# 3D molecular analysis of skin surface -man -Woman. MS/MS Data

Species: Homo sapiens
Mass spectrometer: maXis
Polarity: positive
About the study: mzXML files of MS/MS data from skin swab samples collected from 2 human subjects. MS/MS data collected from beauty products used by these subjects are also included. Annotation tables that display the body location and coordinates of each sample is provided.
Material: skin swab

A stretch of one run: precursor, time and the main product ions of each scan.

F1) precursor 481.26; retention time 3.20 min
201.17|21
317.05|17
317.98|21
336.30|27
337.12|19
377.35|23
387.12|12
442.30|34
446.78|18
468.92|27
478.74|30
479.23|32
481.26|100
481.49|12

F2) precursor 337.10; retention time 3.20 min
80.04|9
145.67|9
167.29|9
198.19|10
212.32|9
220.54|10
221.09|11
223.09|11
239.47|9
283.48|9
285.04|11
319.17|12
335.22|10
337.11|100

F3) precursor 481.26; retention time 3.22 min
116.07|11
210.95|11
266.85|12
275.86|10
309.18|13
349.66|12
366.13|10
367.26|10
385.08|13
388.02|13
421.93|10
446.81|9
479.74|9
481.26|100

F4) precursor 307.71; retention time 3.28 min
146.01|67
202.43|92
207.51|100
215.06|88
245.97|50
247.62|96
249.11|96
278.90|63
287.94|87
306.18|71

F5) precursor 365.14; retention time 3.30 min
119.15|16
181.05|11
187.66|16
221.56|18
234.08|19
244.98|13
250.09|13
261.40|19
279.10|13
286.91|14
337.47|21
363.21|13
365.14|100
365.33|15

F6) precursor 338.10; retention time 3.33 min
89.02|85
128.09|70
151.00|81
154.35|100
241.06|89
259.18|81
262.07|77
285.72|51
295.20|94
321.31|98
330.02|55
331.22|68
338.10|91

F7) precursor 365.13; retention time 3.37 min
135.06|13
163.78|13
170.60|16
201.05|13
243.10|10
245.01|14
277.01|14
278.60|16
290.00|15
311.15|15
319.45|12
365.14|100
365.20|12
365.24|14

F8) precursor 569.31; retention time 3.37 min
276.05|43
329.68|5
365.14|41
440.05|21
490.85|27
513.10|27
529.50|41
567.32|31
569.32|100
569.38|39

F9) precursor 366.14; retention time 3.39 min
95.92|66
160.49|48
164.86|53
188.92|43
192.91|41
249.57|34
259.39|57
283.89|41
294.97|35
335.16|41
346.45|65
366.06|45
366.14|100
366.21|37

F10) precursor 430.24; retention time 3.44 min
216.13|29
281.20|13
344.99|22
359.26|38
430.24|100

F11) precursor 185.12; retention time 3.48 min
97.97|12
111.11|13
115.96|13
126.97|15
141.96|24
142.54|13
142.96|12
145.10|26
159.97|12
167.07|14
171.60|13
183.06|13
185.06|12
185.11|100

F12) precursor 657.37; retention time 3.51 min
282.94|29
304.87|33
313.20|28
389.84|37
436.99|28
441.29|37
455.94|29
534.91|28
541.88|40
544.01|32
612.95|34
619.08|37
655.34|33
657.36|100

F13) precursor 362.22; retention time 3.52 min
134.06|67
137.13|90
139.20|79
159.06|83
163.08|77
210.11|100
246.11|98
264.06|81
305.14|71
313.15|87
313.67|88
330.26|77
334.02|75
362.19|71

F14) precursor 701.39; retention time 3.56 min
296.10|27
337.12|26
347.14|25
353.18|31
365.15|25
384.95|24
452.93|22
480.84|25
563.88|27
630.95|28
636.71|31
640.79|29
664.00|26
701.40|100

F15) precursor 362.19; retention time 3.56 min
121.03|17
159.07|27
163.08|16
171.90|21
177.11|20
181.58|14
194.10|20
199.12|22
263.31|16
326.20|26
351.21|25
360.23|14
360.32|23
362.19|100

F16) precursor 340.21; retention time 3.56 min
98.10|28
133.08|33
163.08|70
221.13|55
241.89|25
249.01|29
255.91|30
295.12|38
300.91|42
311.88|31
337.11|31
337.77|31
338.11|100
338.34|79

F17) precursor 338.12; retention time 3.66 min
108.08|46
108.49|60
164.46|51
193.05|54
214.62|63
220.91|44
226.92|54
237.14|58
241.07|50
262.81|28
268.48|40
291.44|46
297.10|58
338.11|100

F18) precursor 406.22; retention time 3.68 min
144.07|28
288.05|21
339.88|16
352.87|16
365.14|18
373.10|32
388.84|21
389.98|16
395.10|33
395.74|20
397.74|30
404.20|26
406.22|100
406.47|19

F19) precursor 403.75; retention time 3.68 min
90.75|88
209.91|79
224.91|52
269.03|59
273.50|91
365.87|64
368.10|89
369.42|84
374.44|66
383.33|70
395.22|100
399.41|59
401.77|95
403.71|80

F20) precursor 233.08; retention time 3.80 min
90.54|4
116.76|4
120.96|25
190.12|34
192.91|11
197.12|37
200.06|16
204.75|4
211.98|19
214.66|28
232.95|43
233.08|100

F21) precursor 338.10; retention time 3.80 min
113.74|68
134.09|47
157.10|46
189.15|59
205.13|53
208.62|71
239.13|61
259.63|46
274.63|57
310.91|46
317.94|62
319.76|61
335.98|49
338.11|100

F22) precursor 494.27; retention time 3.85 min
244.49|33
347.97|25
409.19|33
414.85|22
452.92|22
479.24|28
483.78|34
484.28|26
484.87|26
484.95|22
491.80|30
492.28|24
494.26|100
494.37|38

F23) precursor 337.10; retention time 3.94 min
114.52|16
136.12|13
232.02|13
243.14|13
245.00|13
253.09|13
265.08|13
280.14|14
315.23|13
335.10|16
335.55|16
337.06|14
337.10|100
337.17|14

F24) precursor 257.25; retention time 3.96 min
81.73|15
157.12|27
201.12|41
239.13|23
252.94|27
257.17|30
257.25|100

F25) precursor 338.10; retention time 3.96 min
142.76|21
151.49|12
193.39|30
231.85|17
257.03|30
285.12|35
287.69|28
290.88|23
294.93|20
322.87|10
324.89|14
335.19|18
338.11|100
338.35|19

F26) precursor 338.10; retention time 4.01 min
86.64|51
158.03|62
171.10|58
208.96|38
227.13|46
249.58|46
263.91|56
272.60|46
283.11|45
298.76|51
312.74|39
318.87|36
338.11|100
338.34|42

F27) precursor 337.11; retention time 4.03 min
112.99|17
149.01|14
155.04|18
225.11|19
253.11|6
260.97|7
265.60|20
282.29|22
329.18|14
332.66|17
336.80|7
337.10|100
337.16|19
337.32|8

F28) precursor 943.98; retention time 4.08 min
235.09|46
282.89|34
296.87|28
328.94|40
496.18|26
506.83|26
581.72|25
694.75|23
798.91|36
856.29|40
883.46|35
899.21|24
943.59|38
944.00|100

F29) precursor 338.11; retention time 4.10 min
105.76|36
110.81|31
114.23|28
161.00|36
163.68|44
214.94|35
232.14|37
239.13|28
270.95|39
271.45|37
277.22|34
291.15|47
336.11|43
338.11|100

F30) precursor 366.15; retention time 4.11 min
82.26|26
147.74|23
186.10|30
194.86|27
220.46|32
243.10|28
253.00|38
283.02|31
301.01|34
303.20|41
312.56|26
326.01|24
363.34|33
366.14|100

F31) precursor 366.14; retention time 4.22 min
92.56|24
105.04|26
120.62|18
152.04|18
175.15|14
183.41|20
214.58|17
304.09|15
307.22|19
318.86|11
343.42|10
364.25|11
366.14|100
366.20|11

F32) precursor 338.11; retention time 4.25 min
158.96|40
172.69|43
195.89|23
224.02|51
225.12|72
247.97|21
269.03|14
272.88|56
291.15|50
323.00|59
338.11|100
338.30|27
338.35|38

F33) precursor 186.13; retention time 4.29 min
105.10|38
128.10|26
145.00|31
145.10|72
146.11|28
151.57|32
163.05|27
163.12|100
164.12|34
167.06|28
182.14|29
184.15|30
186.01|24
186.13|69

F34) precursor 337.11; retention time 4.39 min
133.09|13
170.11|7
202.98|8
207.12|10
236.50|5
241.16|9
258.10|7
292.49|11
301.88|6
325.49|8
335.22|6
335.26|9
337.10|100
337.15|10

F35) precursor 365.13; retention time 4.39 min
81.55|8
106.63|6
151.24|7
183.04|10
191.86|6
214.01|7
228.24|8
243.11|7
253.99|7
255.62|10
289.94|11
321.30|10
351.45|6
365.13|100

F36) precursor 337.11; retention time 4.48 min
100.99|11
117.44|12
134.05|11
159.06|14
204.92|10
255.40|13
275.17|12
300.15|17
317.27|10
317.47|13
335.18|10
335.21|14
337.05|8
337.11|100

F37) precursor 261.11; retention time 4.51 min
131.22|16
237.39|22
240.13|20
259.11|12
261.11|100
261.16|10

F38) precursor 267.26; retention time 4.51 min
111.11|63
131.97|58
154.10|21
206.14|77
227.95|88
233.90|33
238.95|100
253.66|50

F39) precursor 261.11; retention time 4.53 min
95.70|13
131.00|12
133.98|14
141.79|16
144.88|15
180.99|14
190.99|18
207.91|17
219.96|16
234.66|16
240.20|17
259.17|17
261.11|100
261.17|20

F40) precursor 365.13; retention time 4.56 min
210.02|6
214.99|13
236.16|8
243.10|9
248.65|10
296.58|10
323.23|10
324.95|9
344.15|9
359.88|8
363.22|15
365.04|9
365.14|100
365.19|13

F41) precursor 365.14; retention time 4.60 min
78.84|16
104.93|15
232.84|12
234.96|14
243.09|11
260.97|16
282.92|14
289.66|16
305.73|18
341.25|16
356.27|17
365.14|100
365.25|13
365.27|11

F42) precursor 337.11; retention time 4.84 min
158.97|11
227.15|5
239.45|11
270.76|13
312.08|7
313.90|8
315.82|12
335.19|11
337.10|100
337.29|9
337.41|2

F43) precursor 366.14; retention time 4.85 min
118.53|31
135.01|30
235.13|29
253.93|45
260.04|28
271.99|28
304.95|29
306.68|39
323.47|28
324.07|27
341.94|25
349.20|33
363.21|44
366.14|100

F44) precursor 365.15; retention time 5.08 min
137.55|10
205.09|7
243.10|12
249.15|8
256.82|11
287.05|11
290.08|9
300.19|10
321.06|8
362.87|8
363.26|11
365.14|100
365.19|9
365.24|7

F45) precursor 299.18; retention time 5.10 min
124.80|32
150.14|25
178.16|27
209.89|22
213.05|25
224.04|21
228.04|19
240.23|21
252.09|36
257.24|26
275.18|23
294.19|19
297.14|28
299.18|100

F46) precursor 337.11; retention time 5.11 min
97.07|16
142.22|17
157.78|16
177.17|18
187.23|23
198.24|18
206.61|15
222.55|16
254.25|19
290.22|16
296.13|14
300.02|16
335.26|16
337.10|100

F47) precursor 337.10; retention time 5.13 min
133.98|19
177.85|15
226.51|14
228.48|19
277.07|12
280.64|13
288.09|11
308.01|12
322.29|21
335.11|17
335.26|15
336.90|18
337.10|100
337.20|14

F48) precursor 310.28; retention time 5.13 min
112.92|54
120.33|26
248.13|37
288.58|17
310.12|32
310.27|100

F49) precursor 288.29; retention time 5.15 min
85.42|9
115.51|10
122.97|8
167.27|11
179.51|9
198.84|2
214.01|12
245.07|11
251.45|17
286.75|11
288.29|100
288.42|8
288.64|4

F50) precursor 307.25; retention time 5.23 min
171.02|41
171.05|78
255.10|41
281.95|51
283.03|20
305.13|54
305.17|100
307.18|53
307.22|30

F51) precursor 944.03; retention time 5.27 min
135.00|27
207.14|27
358.02|20
628.46|14
646.40|15
682.87|21
790.17|14
842.32|26
850.90|15
868.30|22
879.28|17
913.72|24
940.57|21
943.99|100

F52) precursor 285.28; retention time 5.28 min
103.08|100
107.08|62
112.99|73
135.12|62
144.11|93
192.20|96
209.19|50
242.04|75
265.18|82
267.18|52
268.25|66
285.27|64
285.29|46

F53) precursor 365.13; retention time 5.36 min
121.92|6
124.99|5
176.15|8
212.57|7
226.35|7
282.64|7
300.90|10
312.62|6
318.43|9
332.82|8
340.92|6
345.16|6
363.25|7
365.14|100

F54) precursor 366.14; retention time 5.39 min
134.55|17
202.33|18
274.56|13
298.50|15
301.29|21
303.06|15
309.34|20
312.44|19
318.06|22
325.46|16
327.00|14
336.46|15
364.17|22
366.14|100

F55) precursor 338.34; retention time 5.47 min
100.09|50
102.82|55
213.92|37
222.27|33
222.39|56
225.16|38
234.99|37
279.74|35
284.59|34
304.93|41
322.21|33
336.08|46
338.11|100
338.23|41

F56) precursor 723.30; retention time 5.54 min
154.57|35
226.73|34
337.11|100
365.19|40
373.91|32
390.89|36
409.17|33
411.89|32
437.20|31
487.14|32
551.33|32
571.04|32
591.88|31
719.05|50

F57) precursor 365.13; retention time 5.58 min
90.98|8
110.18|9
167.39|9
170.96|9
217.05|7
251.80|10
253.05|6
264.95|11
280.31|8
280.93|9
304.70|7
319.83|8
361.19|7
365.14|100

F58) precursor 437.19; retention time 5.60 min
87.26|7
220.97|7
231.59|9
239.92|7
281.95|9
288.13|9
323.19|9
324.22|7
360.93|8
378.21|9
379.66|9
437.12|7
437.19|100
437.25|11

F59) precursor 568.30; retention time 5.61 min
222.13|26
294.96|25
309.16|13
362.96|16
396.87|15
437.19|100
438.19|18
439.21|15
440.90|15
465.85|25
502.08|17
509.87|15
526.97|22
532.88|22

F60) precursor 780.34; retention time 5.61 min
236.92|13
311.08|18
331.05|17
365.14|13
387.01|13
412.33|13
417.78|17
437.19|100
437.28|14
438.20|42
453.18|14
688.13|12
721.65|16
732.56|17

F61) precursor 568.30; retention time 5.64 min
125.00|54
138.59|40
150.13|44
152.29|26
226.96|38
227.07|10
263.96|33
278.90|36
437.19|100
438.18|39
438.21|22
439.20|31
473.16|23
543.81|22

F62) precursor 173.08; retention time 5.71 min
139.95|32
154.09|47
173.02|41
173.08|100

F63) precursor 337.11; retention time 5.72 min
196.41|14
204.06|13
236.32|11
244.99|9
297.05|9
306.28|8
319.78|10
321.30|9
335.14|10
335.19|6
337.10|100
337.20|9

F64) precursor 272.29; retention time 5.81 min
101.73|17
127.75|17
132.81|23
134.22|20
153.13|20
167.06|20
197.93|22
211.51|24
213.16|22
250.65|25
269.70|23
270.22|25
270.31|67
272.30|100

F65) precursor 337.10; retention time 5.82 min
82.87|27
107.03|24
132.93|20
174.16|19
187.02|23
194.90|30
234.24|20
236.57|31
251.18|26
275.94|22
295.46|28
335.07|25
335.20|23
337.11|100

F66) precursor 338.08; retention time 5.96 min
141.24|54
147.12|94
149.90|25
149.94|51
236.06|48
264.61|70
302.47|44
317.72|37
333.74|38
335.19|67
336.19|65
338.10|100
338.31|63

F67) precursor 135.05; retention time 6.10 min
92.01|23
105.53|32
116.93|25
117.04|32
127.29|23
129.99|31
132.10|20
135.00|18
135.05|100
135.16|22

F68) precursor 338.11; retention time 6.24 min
93.03|34
129.39|28
137.44|23
162.45|25
208.53|24
226.07|55
227.20|20
282.68|30
292.93|23
294.91|25
300.61|42
302.59|44
336.16|21
338.11|100

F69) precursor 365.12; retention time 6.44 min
135.05|10
163.36|10
219.06|8
226.95|8
259.82|1
281.14|10
296.05|6
297.71|9
362.18|12
363.17|5
365.14|100
365.25|3

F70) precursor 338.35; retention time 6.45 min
85.12|22
157.66|26
203.10|35
229.46|33
234.15|39
277.26|31
295.19|22
299.16|35
321.24|23
334.11|23
336.23|27
338.11|100
338.25|24
338.33|56

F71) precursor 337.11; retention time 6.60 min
91.88|8
116.43|9
135.01|11
155.16|9
180.14|8
198.10|8
210.30|8
212.21|8
309.24|11
320.51|8
324.23|9
337.02|9
337.11|100
337.23|9

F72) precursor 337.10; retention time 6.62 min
122.88|8
143.00|7
229.15|8
261.22|9
278.16|8
278.77|9
310.92|8
315.50|8
318.88|9
322.27|9
335.23|9
335.26|8
337.10|100
337.21|10

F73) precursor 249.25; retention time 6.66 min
107.59|30
135.05|100
135.08|31
140.04|38
166.09|29
248.97|28
249.15|38
249.20|25

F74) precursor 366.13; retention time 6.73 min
108.92|14
109.99|17
208.79|16
226.95|16
255.01|17
258.74|15
284.67|15
296.17|18
306.07|14
317.98|15
348.82|14
358.72|19
363.81|30
366.14|100

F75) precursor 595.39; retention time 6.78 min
216.91|24
253.15|27
292.90|25
354.62|22
355.00|26
409.16|22
440.99|24
486.79|22
502.83|13
552.88|23
557.78|15
579.97|31
595.28|25
595.39|100

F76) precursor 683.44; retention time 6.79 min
172.07|18
199.10|18
227.13|28
337.11|21
347.18|23
350.17|20
365.13|20
377.01|22
419.18|21
597.30|19
597.34|18
598.34|16
683.43|100
683.79|18

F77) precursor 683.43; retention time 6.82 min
126.07|23
155.07|29
177.34|20
199.64|20
214.12|36
226.95|21
244.12|29
245.14|24
265.11|28
321.93|25
337.10|23
464.26|21
466.50|22
683.44|100

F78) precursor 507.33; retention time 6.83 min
112.05|22
218.92|12
226.95|13
265.13|28
308.90|16
344.05|19
369.30|22
436.89|18
457.35|17
464.27|14
465.16|16
468.32|19
507.33|100
507.53|25

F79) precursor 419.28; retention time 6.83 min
226.95|19
230.10|28
303.92|18
309.26|17
337.10|19
405.19|14
419.17|19
419.28|100

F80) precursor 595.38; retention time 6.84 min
90.23|10
144.03|9
208.94|9
220.97|13
235.14|11
244.13|11
249.16|10
295.04|9
326.91|13
363.16|10
466.32|10
494.00|9
509.29|9
595.38|100

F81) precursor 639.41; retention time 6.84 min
109.06|25
109.75|26
171.06|34
202.07|34
220.75|22
229.11|28
245.10|25
324.83|22
335.83|34
369.94|34
375.18|28
553.28|23
554.27|30
639.41|100

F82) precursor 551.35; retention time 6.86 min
111.04|18
171.06|14
211.98|17
215.09|25
253.90|14
278.90|20
306.21|15
337.11|18
395.84|14
426.73|14
465.26|14
488.86|13
499.73|12
551.35|100

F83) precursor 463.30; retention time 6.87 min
90.58|17
106.29|16
128.04|14
130.02|13
207.11|17
283.80|16
286.77|13
351.26|15
353.26|16
360.84|14
377.18|15
377.21|13
461.32|13
463.30|100

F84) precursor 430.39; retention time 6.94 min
75.92|23
109.09|16
226.95|17
228.25|26
275.70|21
294.12|16
311.30|27
312.29|20
319.18|17
319.94|24
371.22|20
389.18|17
430.39|100
430.46|18

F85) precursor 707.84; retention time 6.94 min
243.94|21
362.94|37
365.13|68
365.14|100
432.82|43
505.09|19
581.78|25
613.77|48
626.78|30
664.80|30
682.78|28
687.75|35
704.53|28
705.45|43

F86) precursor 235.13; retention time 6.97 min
102.07|51
127.58|35
135.05|27
152.10|15
167.38|5
175.63|26
183.21|35
209.95|40
211.98|40
212.99|27
227.82|12
233.08|58
235.08|36
235.13|100

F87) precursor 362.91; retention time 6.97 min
108.28|63
117.65|52
195.13|62
205.08|83
226.96|90
249.18|52
260.71|93
266.22|65
301.15|52
321.52|57
333.03|75
361.24|100
362.81|93
363.16|75

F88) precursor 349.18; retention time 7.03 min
102.80|13
153.18|11
166.69|12
181.19|14
190.49|16
235.13|10
260.89|12
316.06|13
333.18|11
347.16|11
347.19|10
348.90|10
349.12|11
349.18|100

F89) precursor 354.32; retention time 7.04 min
143.47|60
156.92|75
279.94|61
295.27|42
296.28|60
310.87|40
313.23|47
313.29|47
331.30|100
332.31|43
333.30|49
334.08|36
354.24|51
354.30|63

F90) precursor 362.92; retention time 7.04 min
97.36|60
132.87|100
139.12|68
143.68|63
147.96|62
183.21|62
226.96|78
251.12|68
262.01|85
262.55|73
360.23|83
360.26|62
363.17|78
363.21|62

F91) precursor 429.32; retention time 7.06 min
79.66|18
102.68|11
133.10|21
197.40|16
226.95|19
242.03|20
271.18|16
294.94|20
310.01|14
317.16|16
427.36|12
427.39|14
429.21|13
429.32|100
